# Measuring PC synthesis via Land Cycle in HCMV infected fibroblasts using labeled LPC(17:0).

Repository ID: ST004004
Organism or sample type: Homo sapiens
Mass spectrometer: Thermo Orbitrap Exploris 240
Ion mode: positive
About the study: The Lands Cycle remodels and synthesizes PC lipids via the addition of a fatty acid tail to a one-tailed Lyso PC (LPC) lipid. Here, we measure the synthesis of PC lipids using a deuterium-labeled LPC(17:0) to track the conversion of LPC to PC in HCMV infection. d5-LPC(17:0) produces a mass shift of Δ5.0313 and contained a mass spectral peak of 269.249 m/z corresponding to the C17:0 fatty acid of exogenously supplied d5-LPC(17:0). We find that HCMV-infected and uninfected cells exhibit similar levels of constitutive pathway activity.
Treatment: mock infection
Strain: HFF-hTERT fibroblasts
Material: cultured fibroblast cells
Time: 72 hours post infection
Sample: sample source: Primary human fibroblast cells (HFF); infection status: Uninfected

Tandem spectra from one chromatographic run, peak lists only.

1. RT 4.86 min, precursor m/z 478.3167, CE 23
74.981,70.8
179.905,85.9
181.032,74.2
235.138,75.9
244.799,78.4
355.678,70.2
466.400,66.0
478.323,100.0

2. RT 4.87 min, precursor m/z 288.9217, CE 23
90.977,45.6
220.935,100.0
256.263,42.5

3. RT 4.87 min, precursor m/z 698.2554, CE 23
150.189,2.4
184.073,100.0
221.085,5.0
239.095,4.1
250.189,2.3
295.103,6.4
341.126,2.8
369.123,8.3
396.181,2.6
476.945,3.1
483.956,2.6
515.372,5.5
537.342,7.5
550.349,3.2
585.856,2.4
621.435,5.3
639.363,5.9
649.430,8.9
664.455,43.4

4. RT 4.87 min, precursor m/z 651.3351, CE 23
184.073,58.7
185.077,6.7
577.261,2.4
595.273,1.4
651.335,100.0

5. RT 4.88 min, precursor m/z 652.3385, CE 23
86.900,0.9
132.861,0.9
184.073,35.2
185.077,8.4
186.078,2.9
209.212,0.8
261.989,0.9
287.056,1.1
304.760,0.9
467.373,1.4
578.267,1.9
596.274,1.3
652.338,100.0

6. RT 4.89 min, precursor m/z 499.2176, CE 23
239.019,4.4
267.013,9.7
285.024,20.4
295.009,10.6
313.019,100.0
331.028,2.4
341.087,2.3
369.081,10.6
475.405,2.0

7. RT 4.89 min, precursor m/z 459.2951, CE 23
85.063,100.0
220.950,84.3
302.170,90.3
322.662,88.7
347.391,87.1
383.391,91.9
384.686,87.7

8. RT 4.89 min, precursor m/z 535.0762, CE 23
73.967,8.0
88.885,7.8
183.970,7.5
238.889,7.3
245.129,9.8
260.152,100.0
302.026,7.2
314.382,7.7
385.711,8.4
393.299,9.2
461.147,10.2
493.064,29.8
494.037,12.3
535.075,72.7

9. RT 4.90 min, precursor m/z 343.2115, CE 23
64.031,44.7
283.263,100.0

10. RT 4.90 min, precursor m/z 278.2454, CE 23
69.154,8.8
278.245,100.0

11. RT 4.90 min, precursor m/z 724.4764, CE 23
165.936,3.4
184.073,100.0
208.804,2.9
243.139,3.2
286.995,3.0
297.795,3.2
379.108,3.2
399.915,3.6
563.359,15.1
647.458,4.8
675.446,9.5
690.471,38.3

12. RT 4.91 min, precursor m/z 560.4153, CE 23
93.016,20.9
97.995,21.4
102.128,100.0
126.125,23.2
286.184,22.9
375.225,21.7

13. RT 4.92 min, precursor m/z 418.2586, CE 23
66.097,61.6
189.909,59.6
250.987,52.4
276.287,55.2
363.171,100.0

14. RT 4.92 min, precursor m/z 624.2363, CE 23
104.897,21.4
139.019,24.9
184.074,100.0
221.084,21.8
239.095,42.6
295.105,25.7
403.698,22.2

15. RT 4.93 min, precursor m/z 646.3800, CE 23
79.071,26.7
88.093,23.3
101.009,25.6
184.074,100.0
193.144,28.4
205.207,26.8
318.930,26.7
374.096,28.7

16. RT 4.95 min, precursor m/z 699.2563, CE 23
88.978,8.4
93.095,8.1
102.128,8.6
175.208,7.2
184.073,100.0
190.776,7.2
239.095,11.6
252.779,9.0
295.104,7.8
350.655,6.7
402.415,6.6
402.853,6.1
463.775,6.9
515.370,31.7
516.375,21.7
634.405,7.1
639.362,55.0
640.367,34.3
664.455,24.0
665.457,26.7

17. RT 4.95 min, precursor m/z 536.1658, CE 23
57.021,16.6
62.006,15.8
123.158,15.1
184.073,39.5
261.156,28.3
281.051,36.7
299.061,100.0
359.029,22.0
376.072,19.4
415.036,43.5
503.109,41.9

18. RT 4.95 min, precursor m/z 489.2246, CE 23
76.996,3.7
89.081,3.1
104.054,3.0
201.116,4.9
205.097,4.6
218.105,4.1
219.113,5.1
245.128,10.5
260.152,96.7
400.980,4.7
418.996,4.9
447.117,19.7
448.089,10.7
489.225,100.0

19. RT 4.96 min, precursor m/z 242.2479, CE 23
50.776,1.0
62.131,1.0
73.026,1.1
116.482,1.0
223.789,1.1
231.390,1.2
242.248,100.0

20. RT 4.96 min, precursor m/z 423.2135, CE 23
180.964,2.9
243.068,2.6
281.162,3.3
423.215,100.0

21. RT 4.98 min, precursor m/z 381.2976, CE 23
102.081,3.4
126.091,9.8
143.118,20.8
381.298,100.0

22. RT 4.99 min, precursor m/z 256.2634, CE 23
256.263,100.0

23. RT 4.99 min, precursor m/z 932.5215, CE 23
132.161,26.8
203.916,26.1
211.264,28.6
451.014,100.0
507.078,35.8
638.045,24.9

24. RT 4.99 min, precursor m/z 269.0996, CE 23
52.032,2.0
269.100,100.0

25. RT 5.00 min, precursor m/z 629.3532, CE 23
67.892,35.1
76.970,35.6
89.060,71.0
106.008,42.4
109.987,35.7
133.086,100.0
177.112,62.7
215.925,39.4
237.942,38.0
258.996,36.3
515.969,38.0

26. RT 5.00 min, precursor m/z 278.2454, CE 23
54.134,28.0
57.428,25.8
58.538,26.7
59.520,28.8
60.421,27.4
88.564,31.2
88.978,27.2
89.477,30.7
104.459,28.5
118.392,26.1
141.921,28.3
144.664,33.7
149.024,100.0
183.653,26.4

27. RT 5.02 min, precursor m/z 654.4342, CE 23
157.143,14.7
184.073,100.0
329.197,15.5
383.063,15.9
410.774,12.6
622.409,35.1
623.645,14.6

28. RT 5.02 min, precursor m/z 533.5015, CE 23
99.125,8.7
150.074,9.0
154.804,8.9
260.152,35.3
323.945,9.0
392.324,100.0
393.295,11.1
452.750,9.4
465.110,10.9
491.071,13.1

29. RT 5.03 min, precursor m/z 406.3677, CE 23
59.083,96.1
278.274,94.5
363.170,94.7
392.229,100.0

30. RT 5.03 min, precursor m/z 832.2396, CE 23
117.151,4.4
149.045,6.5
184.074,4.7
221.084,10.0
239.095,10.9
268.935,4.2
281.051,14.3
299.062,27.4
355.070,100.0
359.028,8.3
415.037,12.8
429.088,12.5
503.106,6.0

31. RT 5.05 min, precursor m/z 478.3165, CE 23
60.923,72.4
182.205,72.8
227.949,100.0
258.981,82.1
261.774,74.1
262.295,78.8
294.063,89.2

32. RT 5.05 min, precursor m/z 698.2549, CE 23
123.119,6.7
167.056,8.2
184.074,18.0
221.084,18.7
239.096,15.6
260.757,8.0
285.251,7.4
295.103,28.2
369.122,27.8
385.940,7.8
515.370,50.0
639.363,100.0
664.455,9.0

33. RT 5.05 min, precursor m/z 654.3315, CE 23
88.979,29.7
121.075,30.2
128.988,27.9
144.169,24.5
184.073,100.0
262.787,26.3

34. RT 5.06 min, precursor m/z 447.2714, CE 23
59.056,4.1
167.927,4.1
226.224,4.6
361.028,6.2
429.146,14.2
447.271,100.0

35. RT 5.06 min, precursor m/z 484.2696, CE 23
61.088,13.6
68.063,12.0
110.875,13.8
133.085,14.6
205.759,12.3
477.378,15.0
484.276,100.0

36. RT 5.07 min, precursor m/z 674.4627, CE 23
122.022,3.4
133.086,6.0
156.969,4.7
184.073,100.0
202.066,5.6
209.112,3.8
424.499,4.0
607.114,3.7

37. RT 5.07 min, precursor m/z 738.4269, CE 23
102.128,100.0
125.046,4.8
184.074,12.4
257.800,5.2
392.720,5.0
429.145,5.8
569.281,5.7

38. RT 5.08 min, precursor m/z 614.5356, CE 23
89.060,100.0
102.128,45.6
133.086,75.0
184.073,37.6
220.902,29.9
246.098,29.3
252.103,32.9
317.392,30.1
331.380,26.8
357.066,66.3
358.067,34.3
415.255,75.5
546.353,37.9

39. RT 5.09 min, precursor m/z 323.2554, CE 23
54.700,6.8
59.409,6.9
70.947,7.2
76.718,7.2
79.747,8.2
83.585,6.5
323.256,100.0

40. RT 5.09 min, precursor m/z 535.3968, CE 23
108.951,15.7
149.045,24.9
184.073,23.7
281.051,31.5
299.062,100.0
355.379,20.5
415.035,23.9
503.106,37.3
535.396,25.9

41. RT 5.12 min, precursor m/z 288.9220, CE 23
81.911,5.2
90.977,13.0
101.967,5.1
220.935,14.6
238.177,5.2
246.775,4.7
256.264,100.0
257.266,33.5

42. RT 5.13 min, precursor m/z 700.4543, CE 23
80.017,3.7
121.044,4.1
184.073,100.0
184.209,4.0
194.788,4.4
422.515,4.2
433.997,4.3
491.949,4.0
517.387,9.8
631.012,4.4
641.380,22.6
700.451,46.1

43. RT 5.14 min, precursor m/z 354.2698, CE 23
83.085,0.6
91.057,0.5
97.101,1.1
111.117,1.1
285.009,1.1
319.300,1.4
336.324,0.6
337.309,0.6
354.269,100.0

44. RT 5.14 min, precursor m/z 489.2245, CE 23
58.016,2.6
88.978,6.4
100.070,2.9
202.066,5.5
260.152,5.8
287.353,2.7
489.225,100.0

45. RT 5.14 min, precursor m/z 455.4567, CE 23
209.941,88.3
218.748,73.9
260.808,100.0
282.862,77.8

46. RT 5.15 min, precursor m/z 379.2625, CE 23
98.984,1.0
124.130,1.0
137.982,1.0
140.108,1.0
191.985,1.0
329.968,1.2
379.262,100.0

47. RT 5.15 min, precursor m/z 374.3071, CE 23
61.048,68.2
122.102,79.1
144.151,72.7
253.986,100.0

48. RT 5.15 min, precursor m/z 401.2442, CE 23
70.039,0.9
75.098,1.0
77.996,0.9
164.947,0.8
165.018,1.0
243.026,1.0
401.244,100.0

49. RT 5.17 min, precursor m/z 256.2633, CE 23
256.263,100.0

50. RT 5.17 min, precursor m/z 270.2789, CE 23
270.103,1.0
270.279,100.0

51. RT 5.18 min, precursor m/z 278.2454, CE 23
79.915,3.3
117.953,3.5
193.800,3.7
221.905,3.0
278.245,100.0

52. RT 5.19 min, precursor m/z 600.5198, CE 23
70.962,65.9
91.974,56.9
181.196,67.9
184.074,100.0
275.149,60.4
320.683,53.7
448.356,60.3

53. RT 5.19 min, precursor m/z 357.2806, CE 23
57.070,15.7
71.085,12.8
83.086,9.9
84.113,8.7
95.085,11.3
97.101,9.0
101.040,27.4
123.116,9.0
177.929,10.3
239.237,29.6
287.006,15.2
313.005,8.7
327.245,9.7
339.344,13.2
357.280,100.0

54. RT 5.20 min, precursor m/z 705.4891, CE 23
159.039,2.4
176.957,2.2
184.073,100.0
185.077,15.2
256.231,2.4
264.008,2.1
306.075,2.7
567.706,2.4
705.490,35.1

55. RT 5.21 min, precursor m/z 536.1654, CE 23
64.949,18.8
129.148,16.8
141.030,18.2
175.815,20.0
190.182,16.9
251.850,19.2
281.050,21.3
299.061,100.0
329.379,18.0
359.027,19.9
376.319,21.0
385.114,18.1
395.315,56.7
400.247,29.9
415.036,37.7
503.109,23.8

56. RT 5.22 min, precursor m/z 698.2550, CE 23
90.981,28.5
184.073,35.6
221.084,49.7
239.095,79.9
295.104,63.0
310.282,52.3
369.122,100.0
583.420,28.9
590.487,28.1
683.073,28.0

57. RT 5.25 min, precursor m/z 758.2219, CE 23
102.888,3.1
149.045,8.1
167.056,7.9
184.073,13.8
221.085,15.2
225.043,6.2
239.095,22.6
281.052,27.4
295.105,5.5
299.062,100.0
341.018,8.3
344.977,3.9
355.070,40.0
356.072,3.6
359.029,43.5
415.037,46.3
429.089,59.6
503.107,57.2
758.225,9.5

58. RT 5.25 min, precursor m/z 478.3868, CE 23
75.948,1.9
100.888,1.5
295.113,1.8
320.256,2.2
422.196,1.9
478.386,100.0

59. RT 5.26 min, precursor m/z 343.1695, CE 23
51.957,68.1
56.895,72.1
57.912,83.8
293.218,100.0
302.325,77.8

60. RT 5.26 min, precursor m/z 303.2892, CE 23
60.918,54.0
219.123,55.0
222.024,40.9
237.134,100.0
271.283,65.8
277.985,45.3

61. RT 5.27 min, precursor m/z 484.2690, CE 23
52.898,10.2
123.842,10.1
133.086,14.9
174.846,9.6
209.117,12.4
212.917,11.0
221.137,9.5
221.744,10.3
325.887,11.3
393.008,9.5
408.976,9.3
410.258,9.7
455.224,9.4
467.355,16.0
484.275,100.0

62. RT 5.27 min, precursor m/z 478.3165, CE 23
58.023,66.1
137.014,70.8
140.021,78.0
202.066,100.0
219.859,74.6
221.254,71.7
239.920,61.9
315.211,55.6
377.799,63.6

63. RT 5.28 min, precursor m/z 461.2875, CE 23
154.945,4.7
213.835,4.3
233.272,6.3
246.064,4.3
311.237,4.1
387.213,4.8
461.288,100.0
